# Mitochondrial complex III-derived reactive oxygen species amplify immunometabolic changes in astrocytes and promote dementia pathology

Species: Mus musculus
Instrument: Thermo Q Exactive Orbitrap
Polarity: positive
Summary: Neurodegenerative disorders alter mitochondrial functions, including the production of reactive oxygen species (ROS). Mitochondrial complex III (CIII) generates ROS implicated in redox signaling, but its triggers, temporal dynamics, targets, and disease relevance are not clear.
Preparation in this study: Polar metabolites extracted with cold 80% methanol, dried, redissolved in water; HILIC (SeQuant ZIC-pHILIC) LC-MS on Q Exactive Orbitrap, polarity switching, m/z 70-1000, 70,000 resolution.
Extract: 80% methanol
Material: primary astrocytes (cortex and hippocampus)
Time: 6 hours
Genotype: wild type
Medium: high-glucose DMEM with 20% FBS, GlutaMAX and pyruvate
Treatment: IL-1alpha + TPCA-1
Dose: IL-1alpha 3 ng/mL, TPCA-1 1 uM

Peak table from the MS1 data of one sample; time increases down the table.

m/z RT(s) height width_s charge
117.091 134 3.5e4 9 -
388.253 135 4.6e5 14 1
274.273 135 3.9e5 22 1
193.143 135 3.3e5 11 -
246.152 135 9.2e4 12 -
210.170 135 7.2e4 12 -
542.321 135 5.4e4 21 -
491.360 135 4.5e4 21 -
215.125 135 3.9e4 5 -
129.066 135 3.5e4 60 -
482.360 137 2.2e5 22 1
369.078 137 2.2e5 11 1
396.310 137 1.6e5 21 1
425.345 137 7.9e4 23 -
501.335 137 6.9e4 16 -
531.327 137 5.5e4 20 -
340.320 137 5.2e4 24 -
127.086 137 5.0e4 67 -
464.336 137 4.7e4 24 -
135.101 137 4.7e4 16 -
493.375 137 3.6e4 17 -
480.308 138 3.1e5 24 1
394.294 138 2.5e5 19 -
301.293 138 1.4e5 25 -
534.294 138 1.2e5 20 1
218.128 138 1.2e5 12 -
298.273 138 1.1e5 25 -
462.303 138 8.1e4 21 -
284.331 138 6.0e4 28 -
384.310 138 5.5e4 21 -
555.395 138 5.4e4 12 -
156.077 138 5.4e4 64 -
472.274 138 4.9e4 10 -
268.096 138 4.3e4 6 -
190.107 138 3.6e4 34 -
517.308 138 3.5e4 16 -
438.297 139 2.8e5 25 -
464.313 139 2.0e5 24 -
442.352 139 1.9e5 21 1
282.279 139 1.5e5 26 1
305.303 139 6.8e4 24 -
504.307 139 5.7e4 25 -
169.133 139 5.6e4 32 -
327.201 139 5.3e4 10 -
90.091 139 4.8e4 33 -
117.102 139 3.6e4 62 -
468.344 139 3.1e4 16 -
344.227 140 4.0e5 11 1
469.311 140 1.7e5 21 -
452.312 140 8.5e4 22 -
89.060 140 5.0e4 162 -
444.368 140 4.8e4 21 -
185.092 140 4.3e4 54 -
140.107 140 3.5e4 52 -
205.097 142 8.9e4 10 -
395.298 142 6.1e4 21 -
269.210 142 5.9e4 16 -
478.328 142 5.5e4 22 -
94.045 142 4.5e4 53 -
309.203 142 4.1e4 11 -
215.157 142 4.0e4 61 -
358.294 142 3.9e4 20 -
492.307 142 3.9e4 15 -
585.269 142 3.4e4 16 -
126.091 142 3.3e4 50 -
370.294 143 4.1e5 20 1
304.299 143 2.8e5 28 -
237.874 143 3.8e4 25 -
300.201 144 2.8e5 11 1
246.242 144 1.4e5 20 -
416.336 144 1.2e5 21 -
283.174 144 1.1e5 10 -
438.320 144 8.4e4 21 -
301.284 144 8.3e4 16 -
439.300 144 7.3e4 20 -
454.292 145 1.5e5 24 1
328.175 145 6.3e4 20 -
454.328 145 6.0e4 24 -
204.113 145 5.6e4 11 -
524.274 145 5.1e4 20 -
490.290 145 4.2e4 19 -
262.237 145 3.7e4 13 -
424.281 145 3.4e4 27 -
344.279 147 1.7e5 18 1
414.320 147 1.3e5 22 1
368.279 147 8.4e4 20 -
279.091 147 6.9e4 13 -
343.295 147 6.4e4 15 -
179.128 147 6.1e4 11 -
148.097 147 5.3e4 67 -
209.138 147 5.1e4 21 -
286.273 147 4.1e4 22 -
280.263 147 3.5e4 19 -
186.112 149 3.2e4 15 -
239.148 151 3.2e5 11 -
272.131 151 2.6e5 13 1
256.175 151 2.3e5 11 -
88.076 151 9.2e4 19 -
100.112 151 8.1e4 29 -
342.263 151 6.1e4 18 -
